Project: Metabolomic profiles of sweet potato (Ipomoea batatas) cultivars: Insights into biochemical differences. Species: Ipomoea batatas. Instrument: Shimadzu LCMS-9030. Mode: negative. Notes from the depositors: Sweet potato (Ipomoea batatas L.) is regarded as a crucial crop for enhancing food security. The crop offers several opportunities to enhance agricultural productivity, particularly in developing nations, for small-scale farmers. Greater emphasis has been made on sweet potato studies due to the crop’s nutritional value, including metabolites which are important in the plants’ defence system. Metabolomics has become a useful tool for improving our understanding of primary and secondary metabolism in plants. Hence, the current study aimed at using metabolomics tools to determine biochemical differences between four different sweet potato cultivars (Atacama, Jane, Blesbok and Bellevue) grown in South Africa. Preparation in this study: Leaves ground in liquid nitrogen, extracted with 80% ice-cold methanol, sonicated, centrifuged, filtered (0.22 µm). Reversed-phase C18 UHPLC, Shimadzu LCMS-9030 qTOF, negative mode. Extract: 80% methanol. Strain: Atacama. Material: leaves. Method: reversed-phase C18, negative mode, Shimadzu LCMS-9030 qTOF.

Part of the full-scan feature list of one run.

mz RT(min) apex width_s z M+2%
666.0614 7.22 1.2e3 13 - -
445.7448 7.22 1.1e3 2 - -
967.5536 7.22 2.2e3 6 1 -
481.8866 7.22 1.1e3 3 - -
989.5331 7.22 1.5e3 6 - -
639.2703 7.22 1.3e3 5 - -
482.3864 7.22 1.2e3 3 3 -
482.0092 7.22 1.1e3 1 - -
255.1733 7.23 1.8e3 2 - -
445.3892 7.23 1.4e3 4 - -
481.6372 7.23 1.3e3 2 - -
482.1965 7.23 1.1e3 3 - -
271.2283 7.23 1.1e3 5 - -
483.6790 7.23 1.1e3 4 - -
277.1509 7.23 3.0e3 2 - -
582.2209 7.23 2.1e3 2 - -
483.7858 7.23 1.9e3 1 - -
583.3969 7.23 1.1e3 2 - -
555.1485 7.24 2.5e3 2 - -
683.2291 7.24 1.2e3 4 - -
481.7160 7.24 1.5e3 4 - -
481.7787 7.24 1.4e3 2 - -
483.7287 7.24 1.2e3 7 - -
582.4529 7.24 1.1e3 4 - -
582.9418 7.24 1.1e3 7 - -
481.1811 7.24 1.6e3 2 - -
583.4334 7.24 1.2e3 2 - -
681.2272 7.24 1.2e3 5 - -
662.2810 7.25 2.1e3 16 - -
581.0962 7.25 2.0e3 1 - -
379.1909 7.25 1.8e3 2 - -
582.0204 7.25 1.6e3 5 - -
582.1039 7.25 1.3e3 1 - -
583.1302 7.25 1.2e3 4 - -
582.0507 7.25 1.1e3 3 - -
552.2650 7.25 1.8e3 6 - -
583.0276 7.25 1.5e3 2 - -
582.4143 7.25 1.0e3 2 - -
477.2236 7.25 1.7e3 4 - -
582.2630 7.25 1.5e3 2 2 -
615.2939 7.26 2.6e3 4 1 -
583.0927 7.26 1.4e3 3 - -
665.2936 7.26 1.4e3 5 - -
585.3038 7.26 1.3e3 7 - -
717.2761 7.26 1.3e3 4 - -
683.2631 7.26 1.2e3 5 - -
685.2234 7.26 1.1e3 6 - -
583.0576 7.27 1.1e3 4 - -
581.0900 7.27 1.9e3 4 - -
581.8155 7.27 1.8e3 2 - -
379.2862 7.27 1.5e3 9 - -
582.9988 7.27 1.3e3 4 - -
711.4988 7.27 1.2e3 13 - -
929.5196 7.28 2.0e3 3 1 -
581.9015 7.28 1.9e3 1 3 -
447.6378 7.28 1.9e3 1 - -
915.4836 7.28 1.8e3 3 1 -
601.1866 7.28 1.6e3 2 - -
406.1463 7.28 1.6e3 4 1 -
464.1516 7.28 1.6e3 5 1 -
577.2123 7.28 1.1e3 2 - -
134.8944 7.28 4.3e3 11 1 35
881.4968 7.28 3.0e3 8 1 -
951.4996 7.28 2.7e3 4 1 -
505.2102 7.28 2.3e3 7 1 55
582.8590 7.28 1.4e3 3 - -
953.5158 7.29 4.0e3 6 1 -
583.2277 7.29 3.4e3 6 - -
638.3658 7.29 3.1e3 3 1 -
610.0922 7.29 2.9e3 8 - -
855.4820 7.29 2.8e3 8 1 -
567.2109 7.29 1.9e3 7 - -
132.9231 7.29 1.8e3 15 - -
602.1776 7.29 1.2e3 2 - -
551.1754 7.29 1.2e3 2 - -
612.0899 7.29 1.1e3 8 - -
117.9283 7.29 1.0e3 9 - -
337.2061 7.29 3.6e3 5 - -
931.5338 7.29 2.3e3 8 - -
595.1832 7.29 1.8e3 9 - -
445.3689 7.29 1.7e3 5 - -
574.1161 7.29 1.5e3 5 - -
597.1802 7.29 1.2e3 13 - -
651.2150 7.29 1.1e3 4 - -
587.1708 7.30 2.3e3 17 - -
566.3474 7.30 1.7e3 6 - -
446.6982 7.30 1.6e3 1 - -
446.0631 7.30 1.4e3 1 - -
550.3131 7.30 1.2e3 7 - -
608.0948 7.30 3.1e3 8 - -
894.4996 7.30 2.6e3 6 - -
985.4825 7.30 1.7e3 9 1 -
446.6053 7.30 1.3e3 2 - -
445.4849 7.30 1.1e3 2 - -
445.0134 7.30 1.1e3 2 - -
425.2702 7.30 1.1e3 4 - -
995.5668 7.31 4.0e3 7 - -
572.1181 7.31 2.2e3 6 1 -
449.7783 7.31 1.9e3 13 - -
564.1726 7.31 1.8e3 6 - -
582.0781 7.31 1.8e3 10 - -
578.2133 7.31 1.6e3 3 - -
445.1148 7.31 1.4e3 3 - -
444.9133 7.31 1.1e3 1 - -
808.4015 7.31 1.7e3 4 1 -
443.7266 7.31 1.7e3 2 - -
450.5008 7.31 1.5e3 9 - -
990.4365 7.31 1.4e3 13 - -
896.6432 7.31 1.1e3 1 - -
448.4652 7.31 2.9e3 7 - -
450.1374 7.31 2.1e3 15 2 -
444.2117 7.31 1.3e3 2 - -
978.4365 7.32 3.8e3 7 1 32
996.5695 7.32 2.5e3 7 - -
446.1026 7.32 1.6e3 3 - -
895.5996 7.32 1.2e3 2 - -
449.3229 7.32 1.1e3 3 - -
449.1192 7.32 3.8e3 11 - -
449.7420 7.32 2.8e3 3 - -
592.1768 7.32 1.6e3 14 - -
445.6257 7.32 1.5e3 4 - -
449.9774 7.32 1.3e3 10 - -
445.0856 7.32 1.2e3 3 - -
548.6905 7.32 1.0e3 7 - -
448.5655 7.33 3.5e3 13 - -
529.2351 7.33 3.1e3 7 1 -
479.2984 7.33 2.4e3 10 - -
443.7670 7.33 1.3e3 3 - -
920.5042 7.33 1.3e3 11 - -
450.6968 7.33 1.0e3 13 - -
450.0689 7.33 2.2e3 13 - -
277.2178 7.33 1.7e3 5 - -
581.3790 7.33 1.4e3 2 - -
450.0046 7.33 1.4e3 14 - -
932.5379 7.33 1.3e3 7 - -
445.7055 7.33 1.3e3 5 - -
421.7302 7.33 1.2e3 3 - -
450.3695 7.33 1.1e3 11 - -
449.6312 7.33 2.9e3 15 3 -
421.6704 7.33 1.5e3 2 - -
445.1242 7.34 3.1e3 1 - -
449.1420 7.34 2.7e3 7 - -
444.9195 7.34 1.3e3 2 - -
548.9139 7.34 1.1e3 4 - -
448.8873 7.34 3.6e3 12 - -
449.1659 7.34 3.6e3 14 1 -
895.6148 7.34 2.1e3 7 - -
449.5440 7.34 1.7e3 9 - -
446.8668 7.34 1.5e3 3 - -
451.0538 7.34 1.4e3 13 - -
968.6022 7.34 1.3e3 8 - -
963.3833 7.34 1.2e3 15 - -
423.0472 7.34 1.1e3 2 - -
449.5985 7.35 4.0e3 11 - -
449.0892 7.35 3.5e3 15 - -
444.9542 7.35 1.9e3 3 - -
444.0437 7.35 1.8e3 2 2 -
446.8017 7.35 1.5e3 3 - -
548.2506 7.35 1.3e3 8 - -
445.8315 7.35 1.3e3 2 - -
451.0821 7.35 1.2e3 14 - -
451.4846 7.35 1.1e3 13 - -
449.7154 7.35 2.8e3 13 - -
952.4217 7.35 2.7e3 9 - -
450.0353 7.35 1.8e3 14 - -
551.1812 7.35 1.7e3 14 - -
548.0985 7.35 1.6e3 3 - -
969.5507 7.35 1.5e3 6 1 -
449.3497 7.35 1.0e3 2 - -
449.0217 7.36 3.2e3 14 - -
421.1689 7.36 2.2e3 3 - -
647.1039 7.36 1.7e3 13 - -
451.0213 7.36 1.3e3 14 - -
451.5595 7.36 1.3e3 7 - -
449.4573 7.36 1.2e3 6 - -
448.6662 7.36 4.5e3 11 - -
449.0554 7.36 3.2e3 15 - -
449.6908 7.36 2.8e3 14 - -
445.1425 7.36 2.0e3 1 - -
449.5172 7.36 1.9e3 15 - -
445.4261 7.36 1.9e3 6 - -
421.1947 7.36 1.8e3 2 - -
449.8309 7.36 1.5e3 14 - -
445.7500 7.36 1.3e3 4 - -
449.1939 7.36 3.1e3 13 1 -
547.2478 7.36 2.1e3 9 - -
448.9396 7.36 1.7e3 7 - -
896.6086 7.36 1.4e3 4 - -
564.1634 7.36 1.4e3 3 - -
446.8380 7.36 1.4e3 6 - -
444.8638 7.36 1.1e3 2 - -
451.2563 7.37 1.9e3 13 - -
953.4248 7.37 1.9e3 8 1 -
450.5388 7.37 1.6e3 11 - -
445.0660 7.37 1.5e3 3 - -
547.1168 7.37 1.5e3 3 - -
581.1180 7.37 1.4e3 2 - -
423.4655 7.37 1.3e3 5 - -
445.1165 7.37 1.1e3 3 - -
448.5136 7.37 3.5e3 14 - -
421.5386 7.37 1.7e3 2 - -
450.6169 7.37 1.5e3 15 - -
444.9252 7.37 1.1e3 2 - -
449.6621 7.38 3.5e3 14 - -
448.9152 7.38 2.4e3 13 - -
184.9822 7.38 2.2e3 4 - -
421.8199 7.38 1.8e3 3 - -
447.0315 7.38 1.6e3 4 - -
450.5644 7.38 1.5e3 13 - -
449.8044 7.38 1.5e3 14 - -
444.1632 7.38 1.4e3 1 - -
444.0157 7.38 1.3e3 2 - -
443.7592 7.38 1.3e3 4 3 -
443.8376 7.38 1.1e3 3 - -
449.9349 7.38 1.1e3 11 - -
546.2334 7.38 2.6e3 18 - -
448.9918 7.38 2.6e3 13 - -
447.0716 7.38 2.2e3 2 - -
253.2175 7.38 2.2e3 8 - -
589.1511 7.38 1.7e3 13 - -
831.4815 7.38 1.5e3 8 1 -
450.5903 7.38 1.5e3 14 - -
446.5059 7.38 1.2e3 2 - -
445.5468 7.38 1.1e3 1 - -
615.1661 7.39 3.3e3 13 1 -
991.4070 7.39 3.2e3 13 1 -
422.6085 7.39 2.6e3 7 - -
423.0935 7.39 1.9e3 4 - -
445.3962 7.39 1.1e3 2 - -
450.9850 7.39 1.1e3 14 - -
857.4972 7.39 4.5e3 13 - -
421.7454 7.39 2.9e3 8 - -
450.1031 7.39 2.2e3 12 - -
448.9647 7.39 2.0e3 9 - -
445.4548 7.39 1.6e3 3 - -
445.7526 7.39 1.3e3 2 3 -
444.3482 7.39 1.2e3 3 - -
965.4014 7.40 1.7e3 3 - -
445.4723 7.40 1.7e3 2 - -
448.4398 7.40 4.1e3 8 - -
448.8567 7.40 3.5e3 15 1 -
449.5667 7.40 2.4e3 13 3 -
445.0925 7.40 1.4e3 3 - -
445.6498 7.40 1.4e3 2 - -
449.2241 7.41 2.9e3 15 - -
449.7410 7.41 2.4e3 7 - -
445.3255 7.41 2.3e3 5 - -
869.5926 7.41 1.6e3 6 - -
547.1060 7.41 1.5e3 4 - -
905.5034 7.41 1.4e3 4 - -
421.7295 7.41 1.3e3 3 - -
897.6444 7.41 1.1e3 2 - -
448.8232 7.41 4.2e3 15 - -
421.5334 7.41 2.9e3 2 - -
421.3463 7.41 2.7e3 2 - -
858.5006 7.41 2.3e3 14 1 -
422.0488 7.41 2.1e3 9 - -
445.5313 7.41 1.3e3 4 - -
444.4969 7.41 1.2e3 2 - -
421.9274 7.41 2.0e3 2 - -
450.5183 7.41 1.3e3 4 - -
883.5132 7.42 4.0e3 7 1 16
446.9444 7.42 1.5e3 2 - -
653.3029 7.42 1.1e3 5 - -
447.6391 7.42 3.1e3 4 - -
447.0555 7.43 2.3e3 2 - -
445.2978 7.43 1.9e3 2 - -
695.3221 7.43 1.7e3 12 1 -
449.3492 7.43 1.2e3 1 - -
444.0080 7.43 1.6e3 2 - -
446.9731 7.43 1.2e3 2 - -
436.2559 7.44 3.4e3 12 - -
445.3651 7.44 1.7e3 3 - -
421.6247 7.44 1.6e3 2 - -
564.1634 7.44 1.5e3 2 - -
446.5440 7.44 1.1e3 2 - -
447.1546 7.45 3.3e3 2 - -
448.4876 7.45 1.4e3 5 - -
605.2424 7.45 2.1e3 7 1 -
421.5429 7.45 1.7e3 4 - -
445.1483 7.45 1.1e3 3 - -
449.9718 7.45 1.1e3 2 - -
445.5403 7.46 1.3e3 2 - -
444.2646 7.46 1.2e3 1 - -
445.1103 7.46 1.1e3 1 3 -
820.5321 7.46 3.5e3 24 1 -
381.2325 7.46 1.6e3 7 - -
964.4181 7.47 1.5e3 10 - -
449.3229 7.47 1.1e3 4 - -
445.2000 7.47 1.1e3 3 - -
877.4043 7.47 4.4e3 12 - -
445.5934 7.47 1.4e3 2 - -
446.3335 7.47 1.1e3 1 - -
449.6028 7.48 2.4e3 1 - -
421.9796 7.48 2.3e3 9 - -
621.0882 7.48 1.1e3 13 - -
443.8676 7.48 1.1e3 3 - -
449.9655 7.49 1.2e3 1 - -
448.4876 7.49 1.1e3 4 - -
422.9244 7.49 1.5e3 17 - -
422.3645 7.50 1.4e3 5 - -
423.4975 7.50 1.2e3 9 - -
519.1680 7.50 4.0e3 15 1 -
421.5939 7.50 2.8e3 7 3 -
422.7055 7.50 2.7e3 15 - -
422.6328 7.50 2.6e3 16 - -
422.1965 7.50 2.5e3 7 - -
964.4062 7.50 1.4e3 2 - -
421.8190 7.51 4.0e3 6 - -
280.1786 7.51 3.9e3 3 - -
421.6423 7.51 3.5e3 8 - -
422.3904 7.51 2.9e3 6 - -
422.4605 7.51 2.3e3 17 - -
422.6587 7.51 2.2e3 16 - -
548.1003 7.51 1.5e3 9 - -
422.6807 7.51 3.2e3 8 - -
878.4078 7.51 2.1e3 14 - -
448.3159 7.51 2.1e3 3 - -
965.3970 7.51 1.6e3 7 - -
569.1647 7.51 1.5e3 2 - -
423.5713 7.51 1.4e3 16 - -
445.3409 7.51 1.1e3 1 - -
448.1388 7.51 3.7e3 2 - -
422.7325 7.51 2.7e3 17 3 -
422.9866 7.51 1.7e3 15 3 -
422.5113 7.51 1.5e3 17 - -
422.8756 7.51 1.3e3 4 - -
423.9717 7.51 1.1e3 5 - -
504.1599 7.52 2.9e3 11 - -
447.6383 7.52 2.6e3 4 - -
422.5890 7.52 2.6e3 14 - -
422.5628 7.52 2.6e3 18 - -
422.1483 7.52 2.3e3 14 - -
423.0479 7.52 2.2e3 10 - -
422.7607 7.52 2.2e3 16 - -
422.1218 7.52 2.0e3 7 - -
537.1573 7.52 1.3e3 14 - -
445.3874 7.52 1.2e3 2 - -
447.6987 7.52 4.3e3 4 - -
421.8637 7.52 3.2e3 9 2 -
447.1536 7.52 2.9e3 3 - -
422.2925 7.52 2.0e3 5 - -
422.9536 7.52 1.9e3 9 - -
447.1210 7.52 1.8e3 2 - -
422.1732 7.53 3.4e3 7 - -
421.5666 7.53 3.4e3 8 - -
421.8828 7.53 3.0e3 8 - -
423.6246 7.53 2.2e3 5 - -
422.7940 7.53 2.0e3 10 - -
566.3476 7.53 1.5e3 11 - -
423.1208 7.53 1.5e3 15 - -
423.0192 7.53 1.6e3 15 - -
421.6104 7.53 2.2e3 13 - -
422.4864 7.53 1.9e3 16 3 -
422.1024 7.53 1.9e3 4 - -
419.3811 7.53 1.5e3 3 - -
422.5357 7.54 2.6e3 16 - -
421.9045 7.54 2.9e3 13 - -
584.0771 7.55 1.4e3 8 - -
546.1024 7.55 1.1e3 21 - -
562.1645 7.55 3.2e3 10 - -
447.5680 7.55 1.8e3 4 - -
520.2175 7.56 1.7e3 14 - -
546.1792 7.56 1.1e3 2 - -
503.2197 7.56 1.6e3 18 - -
353.2492 7.57 2.3e3 6 - -
541.1393 7.57 1.8e3 19 - -
541.1955 7.57 1.8e3 9 - -
423.5193 7.57 1.1e3 18 - -
582.0797 7.57 1.5e3 6 - -
421.1324 7.57 1.4e3 2 - -
447.1532 7.57 1.8e3 2 - -
525.1633 7.57 1.2e3 2 - -
422.8501 7.58 1.8e3 2 - -
561.1552 7.58 1.5e3 14 - -
505.1626 7.58 1.1e3 11 - -
933.4532 7.58 1.1e3 10 - -
421.7454 7.58 4.0e3 2 - -
447.1957 7.58 2.4e3 2 - -
447.1262 7.58 1.1e3 1 - -
448.0078 7.59 1.1e3 2 - -
479.1957 7.59 1.8e3 7 - -
447.8249 7.59 1.7e3 1 - -
635.2530 7.60 4.0e3 6 1 19
809.5004 7.60 1.6e3 6 1 -
959.4672 7.60 1.6e3 17 - -
651.2169 7.60 1.4e3 2 - -
447.8855 7.60 1.3e3 1 - -
380.1615 7.60 1.9e3 5 - -
625.1999 7.60 1.1e3 4 - -
520.1637 7.60 1.1e3 2 - -
557.2126 7.60 3.3e3 7 - -
422.8958 7.60 1.8e3 5 - -
421.1553 7.60 1.6e3 3 - -
421.7923 7.61 2.3e3 2 - -
136.8916 7.61 1.9e3 11 - -
408.1619 7.61 2.0e3 7 - -
447.7955 7.61 1.5e3 3 - -
424.3598 7.61 1.1e3 1 - -
642.3972 7.62 2.9e3 4 1 -
